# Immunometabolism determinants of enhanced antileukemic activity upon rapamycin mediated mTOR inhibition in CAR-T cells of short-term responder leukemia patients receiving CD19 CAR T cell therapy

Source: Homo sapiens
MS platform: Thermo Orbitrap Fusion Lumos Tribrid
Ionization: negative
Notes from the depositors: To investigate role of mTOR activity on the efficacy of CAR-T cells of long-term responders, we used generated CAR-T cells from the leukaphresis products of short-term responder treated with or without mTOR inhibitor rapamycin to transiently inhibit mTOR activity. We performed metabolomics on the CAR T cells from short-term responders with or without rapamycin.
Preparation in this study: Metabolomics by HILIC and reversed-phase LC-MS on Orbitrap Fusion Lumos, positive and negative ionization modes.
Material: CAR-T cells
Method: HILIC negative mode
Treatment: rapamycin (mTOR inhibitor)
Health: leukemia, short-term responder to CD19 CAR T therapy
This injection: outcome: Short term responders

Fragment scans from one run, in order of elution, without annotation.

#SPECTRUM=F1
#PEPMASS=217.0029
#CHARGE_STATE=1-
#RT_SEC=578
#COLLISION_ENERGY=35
m/z (Th)	RelativeIntensity
59.0135	1.00
116.9283	0.04
174.9920	0.07
$$$$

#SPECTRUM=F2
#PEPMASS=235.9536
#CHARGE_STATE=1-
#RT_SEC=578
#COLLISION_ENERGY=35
m/z (Th)	RelativeIntensity
61.9881	1.00
$$$$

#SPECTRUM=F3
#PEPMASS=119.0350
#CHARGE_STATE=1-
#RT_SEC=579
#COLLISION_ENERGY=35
m/z (Th)	RelativeIntensity
59.0136	1.00
$$$$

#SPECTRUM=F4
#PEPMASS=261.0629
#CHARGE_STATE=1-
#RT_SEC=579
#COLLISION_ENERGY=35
m/z (Th)	RelativeIntensity
59.0136	0.03
72.0088	0.29
79.9571	0.03
87.0085	0.02
92.0584	0.03
148.0482	0.57
165.0747	1.00
$$$$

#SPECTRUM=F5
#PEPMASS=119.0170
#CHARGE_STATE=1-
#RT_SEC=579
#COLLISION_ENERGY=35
m/z (Th)	RelativeIntensity
59.0136	1.00
$$$$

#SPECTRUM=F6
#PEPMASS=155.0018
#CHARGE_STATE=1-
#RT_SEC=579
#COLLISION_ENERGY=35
m/z (Th)	RelativeIntensity
41.9982	0.02
59.0136	1.00
111.0197	0.03
$$$$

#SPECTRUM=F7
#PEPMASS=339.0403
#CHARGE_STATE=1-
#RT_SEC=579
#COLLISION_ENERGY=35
m/z (Th)	RelativeIntensity
61.9880	0.03
72.0088	0.08
148.0482	0.31
154.9471	0.13
165.0747	1.00
172.9577	0.11
183.0121	0.03
$$$$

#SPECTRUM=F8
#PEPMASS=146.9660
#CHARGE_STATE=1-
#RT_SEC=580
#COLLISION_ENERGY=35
m/z (Th)	RelativeIntensity
61.9881	1.00
$$$$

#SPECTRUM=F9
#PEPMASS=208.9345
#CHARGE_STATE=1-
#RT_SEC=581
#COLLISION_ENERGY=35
m/z (Th)	RelativeIntensity
46.0157	0.16
59.0136	0.13
68.9955	1.00
112.9853	0.31
154.9471	0.42
$$$$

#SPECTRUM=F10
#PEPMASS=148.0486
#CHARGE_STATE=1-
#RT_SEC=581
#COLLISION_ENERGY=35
m/z (Th)	RelativeIntensity
59.0135	0.39
62.0229	0.07
103.9564	1.00
107.0931	0.08
148.0482	0.40
$$$$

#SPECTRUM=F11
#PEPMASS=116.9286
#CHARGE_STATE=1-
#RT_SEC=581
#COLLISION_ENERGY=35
m/z (Th)	RelativeIntensity
59.0135	0.05
75.0085	0.02
99.9255	1.00
116.9282	0.55
$$$$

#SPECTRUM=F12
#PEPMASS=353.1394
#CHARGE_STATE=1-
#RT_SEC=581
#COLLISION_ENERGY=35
m/z (Th)	RelativeIntensity
72.0088	0.10
116.9282	0.04
148.0482	0.37
165.0748	1.00
166.0782	0.03
353.1399	0.02
$$$$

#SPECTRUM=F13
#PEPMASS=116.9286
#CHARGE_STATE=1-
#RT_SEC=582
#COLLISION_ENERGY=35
m/z (Th)	RelativeIntensity
59.0135	0.28
100.9256	1.00
$$$$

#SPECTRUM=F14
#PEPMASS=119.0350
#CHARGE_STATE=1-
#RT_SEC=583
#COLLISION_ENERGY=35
m/z (Th)	RelativeIntensity
59.0135	1.00
$$$$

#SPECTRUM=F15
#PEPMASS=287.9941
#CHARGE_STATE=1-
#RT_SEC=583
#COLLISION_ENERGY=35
m/z (Th)	RelativeIntensity
59.0135	1.00
60.0169	0.12
61.9880	0.03
214.9135	0.03
232.9243	0.05
$$$$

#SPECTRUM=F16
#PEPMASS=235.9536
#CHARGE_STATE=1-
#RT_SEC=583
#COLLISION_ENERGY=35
m/z (Th)	RelativeIntensity
59.0135	0.03
61.9881	1.00
$$$$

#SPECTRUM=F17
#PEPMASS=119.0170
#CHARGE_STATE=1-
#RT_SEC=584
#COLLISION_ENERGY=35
m/z (Th)	RelativeIntensity
59.0135	1.00
$$$$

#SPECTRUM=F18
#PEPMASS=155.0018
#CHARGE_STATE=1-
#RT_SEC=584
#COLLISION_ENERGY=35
m/z (Th)	RelativeIntensity
59.0135	1.00
$$$$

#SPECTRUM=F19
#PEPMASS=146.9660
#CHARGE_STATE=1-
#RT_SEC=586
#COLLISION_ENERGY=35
m/z (Th)	RelativeIntensity
61.9881	1.00
$$$$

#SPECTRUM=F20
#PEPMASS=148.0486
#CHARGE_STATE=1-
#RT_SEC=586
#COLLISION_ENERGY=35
m/z (Th)	RelativeIntensity
59.0135	0.20
61.9880	0.12
103.9564	1.00
$$$$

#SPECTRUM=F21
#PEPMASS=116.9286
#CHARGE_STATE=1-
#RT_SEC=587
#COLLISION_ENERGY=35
m/z (Th)	RelativeIntensity
59.0135	0.05
99.9255	1.00
116.9282	0.53
$$$$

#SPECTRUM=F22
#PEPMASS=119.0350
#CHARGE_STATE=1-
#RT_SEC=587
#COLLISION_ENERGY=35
m/z (Th)	RelativeIntensity
59.0135	1.00
$$$$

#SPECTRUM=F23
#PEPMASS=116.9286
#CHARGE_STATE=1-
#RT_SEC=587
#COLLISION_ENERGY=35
m/z (Th)	RelativeIntensity
59.0136	0.23
95.1310	0.02
100.9257	1.00
$$$$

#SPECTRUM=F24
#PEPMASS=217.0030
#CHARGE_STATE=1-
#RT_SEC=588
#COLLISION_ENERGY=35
m/z (Th)	RelativeIntensity
59.0135	1.00
116.9281	0.03
174.9920	0.06
$$$$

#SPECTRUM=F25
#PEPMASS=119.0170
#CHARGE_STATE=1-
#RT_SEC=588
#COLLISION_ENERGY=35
m/z (Th)	RelativeIntensity
59.0135	1.00
$$$$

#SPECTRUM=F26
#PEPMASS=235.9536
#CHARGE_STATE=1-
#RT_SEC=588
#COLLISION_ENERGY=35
m/z (Th)	RelativeIntensity
59.0136	0.04
61.9881	1.00
$$$$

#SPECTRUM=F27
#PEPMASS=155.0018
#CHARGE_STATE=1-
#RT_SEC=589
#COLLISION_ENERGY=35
m/z (Th)	RelativeIntensity
59.0135	1.00
$$$$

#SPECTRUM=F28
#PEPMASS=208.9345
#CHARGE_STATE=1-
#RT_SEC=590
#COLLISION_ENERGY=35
m/z (Th)	RelativeIntensity
59.0135	0.38
68.9955	1.00
112.9854	0.32
132.9514	0.13
150.8524	0.12
154.9466	0.16
$$$$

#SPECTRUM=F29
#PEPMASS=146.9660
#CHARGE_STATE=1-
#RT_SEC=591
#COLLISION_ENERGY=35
m/z (Th)	RelativeIntensity
61.9880	1.00
$$$$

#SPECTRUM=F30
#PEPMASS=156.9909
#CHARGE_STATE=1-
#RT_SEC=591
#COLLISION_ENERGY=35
m/z (Th)	RelativeIntensity
59.0135	1.00
112.9221	0.04
$$$$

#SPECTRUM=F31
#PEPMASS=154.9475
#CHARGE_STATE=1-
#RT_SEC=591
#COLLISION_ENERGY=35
m/z (Th)	RelativeIntensity
59.0136	1.00
$$$$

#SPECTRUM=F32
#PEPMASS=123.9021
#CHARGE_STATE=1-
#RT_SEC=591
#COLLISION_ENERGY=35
m/z (Th)	RelativeIntensity
41.9983	0.17
56.9918	0.11
66.0348	0.12
82.9363	0.12
94.0296	0.21
118.8695	0.11
123.9018	1.00
$$$$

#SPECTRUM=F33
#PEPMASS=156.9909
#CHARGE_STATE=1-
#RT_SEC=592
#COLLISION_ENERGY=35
m/z (Th)	RelativeIntensity
59.0136	1.00
61.0178	0.06
114.9199	0.03
$$$$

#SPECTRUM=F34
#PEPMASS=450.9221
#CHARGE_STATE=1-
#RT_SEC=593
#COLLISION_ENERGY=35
m/z (Th)	RelativeIntensity
59.0136	1.00
156.9906	0.94
$$$$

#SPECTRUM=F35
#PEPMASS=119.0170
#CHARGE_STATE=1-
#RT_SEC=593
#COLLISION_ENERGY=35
m/z (Th)	RelativeIntensity
59.0135	1.00
$$$$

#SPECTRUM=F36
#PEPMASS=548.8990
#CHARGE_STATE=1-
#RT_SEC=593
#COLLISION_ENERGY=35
m/z (Th)	RelativeIntensity
156.9906	1.00
157.9940	0.03
254.9679	0.05
$$$$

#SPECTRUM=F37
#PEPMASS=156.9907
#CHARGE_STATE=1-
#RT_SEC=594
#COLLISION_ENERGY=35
m/z (Th)	RelativeIntensity
59.0136	1.00
61.0178	0.06
$$$$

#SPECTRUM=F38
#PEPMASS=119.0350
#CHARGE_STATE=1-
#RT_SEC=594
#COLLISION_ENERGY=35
m/z (Th)	RelativeIntensity
59.0136	1.00
$$$$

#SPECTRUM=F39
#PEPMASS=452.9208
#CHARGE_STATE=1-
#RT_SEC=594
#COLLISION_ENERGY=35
m/z (Th)	RelativeIntensity
59.0136	1.00
156.9906	0.69
158.9887	0.20
$$$$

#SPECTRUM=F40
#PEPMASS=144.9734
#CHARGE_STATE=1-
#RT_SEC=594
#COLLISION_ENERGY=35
m/z (Th)	RelativeIntensity
44.9979	1.00
47.0021	0.05
59.0136	0.56
61.0178	0.03
$$$$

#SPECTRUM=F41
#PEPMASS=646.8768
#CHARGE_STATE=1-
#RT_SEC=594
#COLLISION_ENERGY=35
m/z (Th)	RelativeIntensity
156.9904	1.00
254.9674	0.08
352.9444	0.11
$$$$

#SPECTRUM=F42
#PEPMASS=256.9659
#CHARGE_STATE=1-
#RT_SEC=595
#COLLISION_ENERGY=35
m/z (Th)	RelativeIntensity
59.0136	1.00
61.0178	0.03
156.9905	0.02
$$$$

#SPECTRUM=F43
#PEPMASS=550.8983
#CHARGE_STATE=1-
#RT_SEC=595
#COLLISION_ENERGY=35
m/z (Th)	RelativeIntensity
156.9906	1.00
157.9939	0.04
158.9887	0.23
254.9676	0.03
256.9661	0.02
$$$$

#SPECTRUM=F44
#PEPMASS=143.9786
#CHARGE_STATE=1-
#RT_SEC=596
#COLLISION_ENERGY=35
m/z (Th)	RelativeIntensity
41.9982	0.04
44.9979	1.00
45.9931	0.50
46.0012	0.48
59.0136	0.34
60.0169	0.49
61.0208	0.02
109.0870	0.02
$$$$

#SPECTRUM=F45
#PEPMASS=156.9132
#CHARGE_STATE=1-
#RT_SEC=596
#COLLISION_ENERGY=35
m/z (Th)	RelativeIntensity
59.0136	1.00
$$$$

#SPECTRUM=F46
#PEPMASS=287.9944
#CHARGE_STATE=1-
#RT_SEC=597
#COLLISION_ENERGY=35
m/z (Th)	RelativeIntensity
59.0135	1.00
143.9516	0.02
203.9727	0.02
$$$$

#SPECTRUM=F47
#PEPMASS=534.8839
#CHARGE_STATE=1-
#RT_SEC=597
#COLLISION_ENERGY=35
m/z (Th)	RelativeIntensity
141.0166	0.16
141.8444	0.02
141.8829	0.02
142.9749	0.93
156.9906	1.00
157.9939	0.03
240.9522	0.06
254.9678	0.05
364.9702	0.02
$$$$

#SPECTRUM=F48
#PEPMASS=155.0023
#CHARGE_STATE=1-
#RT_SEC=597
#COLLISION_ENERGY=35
m/z (Th)	RelativeIntensity
59.0136	1.00
$$$$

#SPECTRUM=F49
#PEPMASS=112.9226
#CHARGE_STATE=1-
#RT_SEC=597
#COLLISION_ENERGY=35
m/z (Th)	RelativeIntensity
68.9955	1.00
$$$$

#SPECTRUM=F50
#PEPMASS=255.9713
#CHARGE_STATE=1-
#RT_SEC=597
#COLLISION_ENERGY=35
m/z (Th)	RelativeIntensity
59.0136	1.00
60.0169	0.39
60.0664	0.02
69.0653	0.02
78.9310	0.03
109.0927	0.03
$$$$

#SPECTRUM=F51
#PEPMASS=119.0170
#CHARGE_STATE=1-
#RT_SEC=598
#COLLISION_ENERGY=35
m/z (Th)	RelativeIntensity
59.0135	1.00
$$$$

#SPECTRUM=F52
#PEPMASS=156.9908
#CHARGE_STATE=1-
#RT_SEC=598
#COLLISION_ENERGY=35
m/z (Th)	RelativeIntensity
59.0135	1.00
$$$$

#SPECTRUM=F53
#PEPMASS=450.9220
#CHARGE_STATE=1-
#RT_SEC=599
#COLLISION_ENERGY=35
m/z (Th)	RelativeIntensity
59.0136	1.00
156.9906	0.98
$$$$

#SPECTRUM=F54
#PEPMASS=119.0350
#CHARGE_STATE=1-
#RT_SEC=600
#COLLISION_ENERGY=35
m/z (Th)	RelativeIntensity
59.0136	1.00
$$$$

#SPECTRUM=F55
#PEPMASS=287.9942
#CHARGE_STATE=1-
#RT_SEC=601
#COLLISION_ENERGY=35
m/z (Th)	RelativeIntensity
59.0135	1.00
143.9516	0.04
203.9726	0.03
$$$$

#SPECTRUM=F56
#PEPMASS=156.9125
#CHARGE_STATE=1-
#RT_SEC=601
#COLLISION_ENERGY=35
m/z (Th)	RelativeIntensity
59.0135	1.00
$$$$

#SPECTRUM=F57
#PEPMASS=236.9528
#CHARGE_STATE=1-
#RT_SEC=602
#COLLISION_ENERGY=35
m/z (Th)	RelativeIntensity
59.0135	0.16
61.9881	0.04
99.9255	0.06
100.9333	0.03
116.9282	1.00
162.9155	0.02
$$$$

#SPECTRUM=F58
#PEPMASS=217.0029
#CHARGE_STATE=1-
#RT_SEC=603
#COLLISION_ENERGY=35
m/z (Th)	RelativeIntensity
59.0136	1.00
119.0167	0.03
174.9921	0.06
$$$$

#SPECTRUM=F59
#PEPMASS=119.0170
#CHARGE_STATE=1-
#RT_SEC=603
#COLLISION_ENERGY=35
m/z (Th)	RelativeIntensity
59.0136	1.00
$$$$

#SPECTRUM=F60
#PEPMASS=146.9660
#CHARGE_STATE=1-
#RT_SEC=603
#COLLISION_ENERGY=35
m/z (Th)	RelativeIntensity
61.9881	1.00
$$$$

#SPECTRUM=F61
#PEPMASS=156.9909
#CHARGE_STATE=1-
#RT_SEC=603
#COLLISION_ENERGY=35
m/z (Th)	RelativeIntensity
59.0136	1.00
112.9222	0.02
$$$$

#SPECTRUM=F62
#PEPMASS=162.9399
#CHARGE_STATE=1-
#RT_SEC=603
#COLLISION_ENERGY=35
m/z (Th)	RelativeIntensity
61.9881	1.00
$$$$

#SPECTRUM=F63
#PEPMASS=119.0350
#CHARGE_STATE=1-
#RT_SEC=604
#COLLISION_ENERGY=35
m/z (Th)	RelativeIntensity
59.0136	1.00
$$$$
